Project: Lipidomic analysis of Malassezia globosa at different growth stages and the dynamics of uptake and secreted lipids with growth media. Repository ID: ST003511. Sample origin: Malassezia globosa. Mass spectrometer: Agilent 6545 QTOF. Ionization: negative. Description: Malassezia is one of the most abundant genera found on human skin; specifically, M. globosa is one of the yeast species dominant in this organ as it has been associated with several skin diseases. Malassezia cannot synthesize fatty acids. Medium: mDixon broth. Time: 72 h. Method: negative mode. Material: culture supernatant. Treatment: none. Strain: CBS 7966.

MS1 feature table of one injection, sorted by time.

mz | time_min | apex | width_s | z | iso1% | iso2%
155.874 | 1.72 | 1.4e3 | 4 | - | - | -
249.021 | 1.74 | 1.1e3 | 5 | - | - | -
202.020 | 1.75 | 1.3e3 | 10 | - | - | -
182.922 | 1.76 | 1.1e3 | 2 | - | - | -
203.017 | 1.77 | 1.6e3 | 15 | - | - | -
176.020 | 1.77 | 1.0e3 | 2 | - | - | -
157.016 | 1.78 | 1.1e3 | 3 | - | - | -
157.872 | 1.78 | 1.2e3 | 3 | - | - | -
607.350 | 1.79 | 9.6e2 | 3 | - | - | -
497.314 | 1.79 | 1.3e3 | 3 | 1 | 43 | -
219.030 | 1.79 | 1.0e3 | 8 | - | - | -
135.005 | 1.80 | 9.0e2 | 4 | - | - | -
163.908 | 1.81 | 1.2e3 | 2 | - | - | -
138.860 | 1.82 | 1.4e3 | 3 | - | - | -
284.269 | 1.82 | 1.1e3 | 5 | - | - | -
449.327 | 1.84 | 9.1e2 | 5 | - | - | -
109.041 | 1.86 | 1.6e3 | 6 | - | - | -
427.264 | 1.86 | 1.3e3 | 2 | - | - | -
479.301 | 1.86 | 1.2e3 | 4 | - | - | -
542.296 | 1.86 | 9.3e2 | 3 | - | - | -
119.025 | 1.87 | 1.2e3 | 4 | - | - | -
806.564 | 1.87 | 9.8e2 | 2 | - | - | -
481.300 | 1.87 | 1.3e3 | 3 | - | - | -
805.562 | 1.87 | 1.0e3 | 3 | - | - | -
139.007 | 1.87 | 9.4e2 | 3 | - | - | -
459.274 | 1.88 | 9.1e2 | 4 | - | - | -
419.281 | 1.89 | 2.1e3 | 3 | 1 | 28 | -
447.313 | 1.90 | 1.6e3 | 4 | - | - | -
297.153 | 1.90 | 1.1e3 | 2 | - | - | -
311.170 | 1.93 | 2.1e3 | 7 | - | - | -
223.797 | 1.93 | 1.6e3 | 6 | - | - | -
105.017 | 1.94 | 1.1e3 | 5 | - | - | -
1036.993 | 1.94 | 9.5e2 | 3 | - | - | -
182.921 | 1.95 | 9.3e2 | 6 | - | - | -
248.024 | 1.96 | 8.9e2 | 4 | - | - | -
1055.867 | 1.97 | 1.0e3 | 5 | - | - | -
449.245 | 2.00 | 1.7e3 | 5 | - | - | -
541.300 | 2.00 | 9.0e2 | 5 | - | - | -
476.263 | 2.01 | 1.5e3 | 5 | - | - | -
459.274 | 2.02 | 1.9e3 | 7 | - | - | -
491.212 | 2.02 | 1.6e3 | 4 | - | - | -
1219.836 | 2.02 | 1.5e3 | 4 | - | - | -
266.152 | 2.02 | 1.3e3 | 5 | - | - | -
879.581 | 2.02 | 1.0e3 | 3 | - | - | -
713.519 | 2.02 | 9.8e2 | 3 | - | - | -
218.932 | 2.02 | 9.0e2 | 4 | - | - | -
489.305 | 2.02 | 2.2e3 | 3 | 1 | 31 | -
381.234 | 2.02 | 1.9e3 | 4 | 1 | 35 | -
509.290 | 2.02 | 1.8e3 | 3 | 1 | 32 | -
504.300 | 2.02 | 1.6e3 | 4 | - | - | -
527.300 | 2.02 | 1.4e3 | 4 | 1 | 45 | -
689.446 | 2.02 | 1.4e3 | 3 | 1 | 40 | -
851.569 | 2.02 | 1.3e3 | 3 | - | - | -
462.291 | 2.02 | 1.2e3 | 6 | - | - | -
526.302 | 2.02 | 1.1e3 | 4 | - | - | -
667.463 | 2.02 | 1.0e3 | 4 | 1 | 51 | -
581.300 | 2.02 | 9.1e2 | 2 | - | - | -
438.335 | 2.03 | 2.2e3 | 3 | - | - | -
393.331 | 2.03 | 2.1e3 | 3 | - | - | -
838.584 | 2.03 | 2.0e3 | 3 | - | - | -
542.297 | 2.03 | 1.6e3 | 5 | - | - | -
477.285 | 2.03 | 1.5e3 | 4 | - | - | -
852.573 | 2.03 | 1.5e3 | 4 | - | - | -
1253.863 | 2.03 | 1.4e3 | 3 | 1 | 69 | -
425.259 | 2.03 | 1.4e3 | 4 | - | - | -
441.255 | 2.03 | 1.3e3 | 4 | - | - | -
510.335 | 2.03 | 1.1e3 | 5 | 1 | 46 | -
527.151 | 2.03 | 1.1e3 | 4 | - | - | -
850.574 | 2.03 | 1.0e3 | 3 | - | - | -
497.294 | 2.03 | 1.0e3 | 4 | - | - | -
532.298 | 2.03 | 1.0e3 | 4 | - | - | -
524.290 | 2.03 | 1.0e3 | 3 | - | - | -
448.308 | 2.03 | 9.4e2 | 3 | - | - | -
497.311 | 2.03 | 9.4e2 | 3 | - | - | -
478.304 | 2.03 | 2.2e3 | 5 | - | - | -
508.294 | 2.03 | 1.9e3 | 4 | - | - | -
826.590 | 2.03 | 1.8e3 | 3 | - | - | -
1182.861 | 2.03 | 1.7e3 | 2 | - | - | -
791.566 | 2.03 | 1.6e3 | 3 | 1 | 67 | -
533.294 | 2.03 | 1.6e3 | 3 | 1 | 40 | -
313.169 | 2.03 | 1.6e3 | 4 | - | - | -
1220.839 | 2.03 | 1.4e3 | 4 | - | - | -
549.287 | 2.03 | 1.4e3 | 4 | - | - | -
880.580 | 2.03 | 1.1e3 | 3 | - | - | -
511.296 | 2.03 | 1.1e3 | 3 | - | - | -
521.294 | 2.03 | 1.1e3 | 2 | - | - | -
577.302 | 2.03 | 1.1e3 | 4 | - | - | -
1628.092 | 2.03 | 1.0e3 | 3 | 1 | 108 | 66
130.996 | 2.03 | 9.4e2 | 6 | - | - | -
1252.865 | 2.03 | 9.3e2 | 3 | - | - | -
489.185 | 2.04 | 2.0e3 | 3 | 1 | 44 | 71
303.201 | 2.04 | 1.9e3 | 4 | - | - | -
1213.818 | 2.04 | 1.9e3 | 4 | 1 | 72 | 39
555.299 | 2.04 | 1.5e3 | 2 | - | - | -
368.246 | 2.04 | 1.5e3 | 2 | - | - | -
853.582 | 2.04 | 1.5e3 | 4 | 1 | 62 | 39
529.305 | 2.04 | 1.3e3 | 4 | - | - | -
548.307 | 2.04 | 1.2e3 | 4 | - | - | -
460.277 | 2.04 | 1.1e3 | 6 | - | - | -
397.228 | 2.04 | 9.8e2 | 4 | - | - | -
353.202 | 2.04 | 2.1e3 | 4 | 1 | 33 | -
321.212 | 2.04 | 2.1e3 | 4 | - | - | -
525.289 | 2.04 | 1.6e3 | 3 | - | - | -
553.297 | 2.04 | 1.5e3 | 3 | - | - | -
457.274 | 2.04 | 1.3e3 | 4 | - | - | -
839.592 | 2.04 | 1.3e3 | 2 | 1 | 48 | -
298.157 | 2.04 | 1.2e3 | 3 | - | - | -
477.305 | 2.04 | 1.2e3 | 5 | - | - | -
422.231 | 2.04 | 1.1e3 | 4 | - | - | -
593.295 | 2.04 | 1.0e3 | 8 | - | - | -
518.350 | 2.05 | 1.4e3 | 2 | - | - | -
881.580 | 2.05 | 1.2e3 | 3 | - | - | -
104.997 | 2.05 | 1.1e3 | 6 | - | - | -
849.570 | 2.05 | 1.1e3 | 4 | - | - | -
341.196 | 2.05 | 9.8e2 | 2 | - | - | -
338.210 | 2.05 | 9.7e2 | 4 | - | - | -
482.302 | 2.05 | 2.1e3 | 4 | - | - | -
451.242 | 2.06 | 1.0e3 | 4 | - | - | -
106.041 | 2.07 | 1.0e3 | 10 | - | - | -
132.021 | 2.07 | 9.2e2 | 3 | - | - | -
343.286 | 2.09 | 1.0e3 | 3 | - | - | -
431.301 | 2.12 | 1.9e3 | 7 | - | - | -
179.014 | 2.13 | 8.9e2 | 7 | - | - | -
178.017 | 2.14 | 9.0e2 | 2 | - | - | -
107.025 | 2.14 | 1.9e3 | 3 | - | - | -
160.009 | 2.14 | 1.1e3 | 3 | - | - | -
221.025 | 2.14 | 9.3e2 | 8 | - | - | -
221.800 | 2.15 | 1.5e3 | 2 | - | - | -
182.988 | 2.15 | 1.2e3 | 2 | - | - | -
146.909 | 2.15 | 9.1e2 | 3 | - | - | -
105.017 | 2.16 | 1.0e3 | 5 | - | - | -
447.313 | 2.17 | 1.0e3 | 4 | - | - | -
1055.866 | 2.20 | 1.6e3 | 7 | 1 | 21 | -
134.877 | 2.20 | 9.7e2 | 30 | - | - | -
284.224 | 2.21 | 1.6e3 | 4 | - | - | -
130.017 | 2.24 | 2.1e3 | 2 | - | - | -
146.965 | 2.24 | 1.1e3 | 3 | - | - | -
219.030 | 2.25 | 1.2e3 | 3 | - | - | -
449.329 | 2.26 | 1.1e3 | 3 | - | - | -
223.798 | 2.27 | 1.6e3 | 23 | - | - | -
174.828 | 2.28 | 1.7e3 | 4 | - | - | -
243.197 | 2.28 | 1.5e3 | 3 | - | - | -
255.234 | 2.29 | 1.1e3 | 5 | - | - | -
157.015 | 2.30 | 1.5e3 | 2 | - | - | -
983.994 | 2.30 | 1.1e3 | 2 | - | - | -
1036.997 | 2.35 | 9.1e2 | 2 | - | - | -
248.024 | 2.36 | 1.0e3 | 6 | - | - | -
222.024 | 2.36 | 9.2e2 | 6 | - | - | -
225.795 | 2.36 | 9.9e2 | 13 | - | - | -
249.019 | 2.37 | 9.3e2 | 2 | - | - | -
167.836 | 2.38 | 2.1e3 | 15 | - | - | -
109.041 | 2.39 | 1.8e3 | 3 | - | - | -
271.228 | 2.43 | 1.8e3 | 4 | - | - | -
182.921 | 2.46 | 1.0e3 | 3 | - | - | -
135.005 | 2.46 | 9.1e2 | 2 | - | - | -
105.017 | 2.48 | 9.9e2 | 5 | - | - | -
339.201 | 2.49 | 1.7e3 | 3 | - | - | -
146.965 | 2.50 | 1.5e3 | 2 | - | - | -
180.923 | 2.50 | 1.0e3 | 6 | - | - | -
219.030 | 2.50 | 1.0e3 | 4 | - | - | -
106.041 | 2.51 | 1.1e3 | 6 | - | - | -
114.936 | 2.52 | 8.9e2 | 5 | - | - | -
247.026 | 2.53 | 1.2e3 | 2 | - | - | -
157.015 | 2.56 | 1.3e3 | 5 | - | - | -
419.282 | 2.56 | 9.2e2 | 4 | - | - | -
163.908 | 2.57 | 1.0e3 | 18 | - | - | -
895.604 | 2.58 | 1.0e3 | 3 | - | - | -
179.014 | 2.58 | 1.1e3 | 5 | - | - | -
157.872 | 2.60 | 1.3e3 | 3 | - | - | -
1053.869 | 2.63 | 1.1e3 | 16 | - | - | -
174.007 | 2.63 | 9.7e2 | 5 | - | - | -
127.897 | 2.65 | 1.2e3 | 2 | - | - | -
220.027 | 2.66 | 1.2e3 | 8 | - | - | -
243.197 | 2.66 | 1.1e3 | 4 | - | - | -
160.010 | 2.66 | 9.6e2 | 4 | - | - | -
171.831 | 2.67 | 1.9e3 | 5 | - | - | -
135.006 | 2.68 | 9.2e2 | 3 | - | - | -
182.988 | 2.68 | 9.6e2 | 5 | - | - | -
175.004 | 2.68 | 9.0e2 | 3 | - | - | -
119.025 | 2.69 | 1.3e3 | 2 | - | - | -
854.580 | 2.70 | 2.0e3 | 4 | 1 | 58 | -
155.874 | 2.70 | 1.5e3 | 5 | - | - | -
160.008 | 2.73 | 1.0e3 | 2 | - | - | -
176.020 | 2.75 | 1.0e3 | 24 | - | - | -
207.011 | 2.75 | 9.4e2 | 2 | - | - | -
180.923 | 2.76 | 9.9e2 | 5 | - | - | -
219.031 | 2.76 | 9.1e2 | 5 | - | - | -
129.021 | 2.79 | 1.3e3 | 2 | - | - | -
157.872 | 2.80 | 1.1e3 | 5 | - | - | -
233.010 | 2.81 | 1.0e3 | 3 | - | - | -
104.998 | 2.82 | 1.1e3 | 4 | - | - | -
116.025 | 2.85 | 1.6e3 | 2 | - | - | -
249.020 | 2.85 | 1.0e3 | 2 | - | - | -
130.997 | 2.85 | 1.0e3 | 2 | - | - | -
109.041 | 2.86 | 1.8e3 | 3 | - | - | -
463.289 | 2.86 | 1.0e3 | 5 | - | - | -
113.002 | 2.88 | 9.5e2 | 5 | - | - | -
298.240 | 2.89 | 2.3e3 | 4 | - | - | -
384.255 | 2.91 | 1.0e3 | 4 | - | - | -
233.009 | 2.91 | 1.1e3 | 2 | - | - | -
